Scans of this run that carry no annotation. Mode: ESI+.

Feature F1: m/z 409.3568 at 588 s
146.075 4
149.129 4
171.139 5
186.137 3
187.121 27
197.130 4
199.120 14
245.212 4
335.225 5
340.291 5
365.298 3
407.405 7
409.355 100

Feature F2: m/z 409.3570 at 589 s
107.084 5
121.101 3
168.086 5
171.090 5
172.096 6
173.106 6
185.134 3
186.114 9
187.120 26
199.123 6
207.213 3
213.136 5
229.195 5
311.131 3
347.231 2
363.813 2
407.395 6
409.358 100

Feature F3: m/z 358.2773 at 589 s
83.084 58
91.054 86
95.088 74
109.099 58
119.085 88
123.081 76
123.115 68
128.103 58
131.083 64
145.101 100
149.132 96
174.133 62
175.150 66
209.136 56
215.179 100
247.167 76
261.183 94
356.300 60

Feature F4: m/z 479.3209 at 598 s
98.984 81
123.115 7
124.936 17
181.084 7
221.178 6
226.230 10
229.194 7
245.230 6
267.179 18
275.272 7
311.127 14
338.126 9
361.262 6
435.366 15
475.995 9
476.366 7
476.427 8
479.323 100

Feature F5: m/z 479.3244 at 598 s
98.983 42
124.937 3
188.100 4
227.196 4
252.192 5
264.268 4
267.165 4
283.245 3
311.135 7
325.187 4
344.151 5
359.221 4
390.361 5
431.362 3
435.360 10
460.450 4
477.410 12
479.323 100

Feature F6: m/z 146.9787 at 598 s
105.953 5
123.962 100
133.958 21
146.979 20

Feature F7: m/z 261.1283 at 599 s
90.977 6
203.144 6
261.130 100

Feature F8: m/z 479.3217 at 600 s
98.984 35
124.937 12
126.033 8
142.946 13
159.075 6
167.068 7
227.204 8
259.205 5
268.303 8
311.139 8
405.172 8
419.242 5
433.212 7
435.352 6
436.361 9
439.324 8
477.303 5
479.325 100

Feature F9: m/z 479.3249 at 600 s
98.985 34
102.943 7
116.995 5
121.100 6
124.937 9
166.091 5
170.137 6
267.172 8
311.130 8
361.170 7
398.000 9
431.348 8
448.457 4
465.343 4
477.262 7
477.314 6
477.428 11
479.326 100

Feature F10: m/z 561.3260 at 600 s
124.088 3
135.084 3
185.113 3
243.149 3
264.265 7
265.263 5
282.283 6
310.311 5
385.042 4
457.267 4
458.279 5
512.434 3
515.315 5
546.529 14
559.245 4
559.385 79
559.521 11
561.323 100

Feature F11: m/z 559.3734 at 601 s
81.069 5
124.083 11
211.807 6
225.044 6
264.043 4
264.272 5
282.215 4
354.991 4
388.998 6
389.315 4
420.988 5
469.311 6
498.519 5
500.290 4
514.346 6
556.341 7
557.353 8
559.378 100

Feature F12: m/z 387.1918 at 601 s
80.945 10
161.046 11
203.106 12
299.073 10
305.817 9
339.351 9
341.200 15
342.144 10
342.197 13
385.214 14
385.257 100
385.367 14

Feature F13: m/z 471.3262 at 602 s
107.087 5
147.107 7
163.035 5
165.070 5
173.013 6
177.096 9
199.141 5
250.291 7
368.277 6
400.358 5
425.988 7
427.372 5
468.094 4
468.261 4
468.451 7
468.545 4
469.300 6
471.330 100

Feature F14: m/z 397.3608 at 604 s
135.096 5
138.126 3
146.097 4
159.105 6
186.109 4
187.124 16
188.134 3
199.129 4
200.135 12
213.139 4
243.213 5
245.827 3
284.293 4
286.129 3
357.191 4
382.336 10
395.209 3
397.358 100

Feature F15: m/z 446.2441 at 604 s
121.098 27
138.065 20
163.108 18
179.169 14
203.102 13
289.216 25
321.158 13
341.161 17
353.233 33
369.343 14
374.363 13
399.228 44
401.236 25
408.288 14
443.328 26
443.396 13
444.307 16
446.244 100

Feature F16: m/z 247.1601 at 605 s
83.060 15
124.087 100
148.056 9
165.113 6
189.077 5
189.118 11
189.182 8

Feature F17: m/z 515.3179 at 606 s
80.051 14
193.043 15
233.119 17
257.265 20
282.287 9
294.951 18
412.263 11
431.384 10
458.221 18
461.420 16
495.829 9
509.893 10
512.285 9
512.402 17
512.498 19
513.326 21
513.380 16
515.317 100

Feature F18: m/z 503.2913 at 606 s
151.093 26
153.077 24
161.041 32
169.079 32
337.235 19
400.798 24
407.825 20
412.282 24
419.965 28
455.215 23
457.275 100
458.279 22
483.221 22
486.341 30
501.266 33
501.304 26
501.370 59
501.574 23

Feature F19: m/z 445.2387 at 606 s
111.076 5
165.093 4
176.111 6
177.092 7
215.125 4
224.117 4
279.052 5
289.280 4
307.302 4
311.220 6
399.230 14
399.285 7
429.414 6
442.393 5
442.432 6
443.299 20
443.330 30
445.241 100

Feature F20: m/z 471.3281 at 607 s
86.096 13
151.075 11
247.134 8
309.246 6
333.201 7
350.095 8
352.129 6
425.251 5
430.402 8
432.958 7
450.395 6
468.263 7
469.232 6
469.335 17
469.422 7
471.330 100

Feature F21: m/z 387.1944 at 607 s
119.086 5
121.103 4
295.186 4
329.162 3
341.192 5
371.230 4
385.199 3
385.249 30
385.291 10
385.333 3
387.200 100

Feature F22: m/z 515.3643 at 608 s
89.058 10
139.110 11
163.001 5
167.076 8
171.138 10
207.207 8
327.193 6
384.288 5
446.194 5
457.304 6
458.348 5
469.313 11
479.325 9
488.816 7
513.381 9
513.418 5
513.503 14
515.360 100

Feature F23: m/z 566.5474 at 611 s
163.145 20
207.114 13
266.292 21
267.282 14
280.253 12
282.284 31
284.293 53
285.303 23
299.298 24
310.307 35
311.314 15
328.327 20
524.399 14
547.524 21
548.489 12
548.542 100
549.541 25
549.579 27

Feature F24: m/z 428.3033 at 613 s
101.074 21
121.068 8
137.099 15
165.088 70
171.134 11
191.177 16
256.277 13
311.300 12
372.349 11
373.363 11
426.406 15
428.308 100

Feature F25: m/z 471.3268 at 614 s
113.055 5
327.130 9
328.172 6
367.211 8
386.974 7
409.226 6
425.051 5
425.291 5
425.383 5
435.076 8
449.005 7
468.387 6
468.532 5
469.268 5
471.329 100

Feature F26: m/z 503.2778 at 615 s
118.086 4
205.195 4
235.228 4
400.402 2
457.276 12
458.280 3
460.368 3
488.405 4
500.472 3
501.284 3
501.341 12
501.413 6
503.284 100

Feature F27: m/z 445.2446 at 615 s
83.084 7
85.062 4
203.106 4
217.123 5
249.132 4
295.141 4
300.248 4
389.253 5
391.702 7
399.237 9
400.243 5
419.383 6
442.407 4
443.290 19
443.343 13
443.404 4
445.243 100

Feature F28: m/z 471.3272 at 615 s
83.084 6
89.064 7
123.080 8
145.101 7
163.071 5
185.080 5
205.127 7
343.122 5
353.157 4
379.249 9
431.187 5
468.445 5
468.545 6
469.200 6
469.310 13
469.437 5
469.498 6
471.331 100

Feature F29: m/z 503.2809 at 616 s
132.080 3
210.251 3
255.147 3
367.214 3
395.728 6
399.244 11
403.213 4
437.205 4
457.285 7
458.274 8
461.043 4
486.431 3
500.409 5
500.440 6
501.303 13
501.394 4
501.473 3
503.277 100

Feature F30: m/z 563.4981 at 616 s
125.131 7
147.110 4
175.144 5
179.180 4
263.236 12
264.233 5
281.245 4
282.281 20
284.291 6
310.308 12
473.256 4
515.319 6
516.307 5
546.513 5
548.551 12
560.377 13
561.323 100
561.385 17

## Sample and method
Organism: Homo sapiens
Acquired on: maXis
Study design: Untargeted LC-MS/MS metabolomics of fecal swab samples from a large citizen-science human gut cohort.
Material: feces
Extract: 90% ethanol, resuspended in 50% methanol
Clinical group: healthy
Project: AmericanGut3K dataset
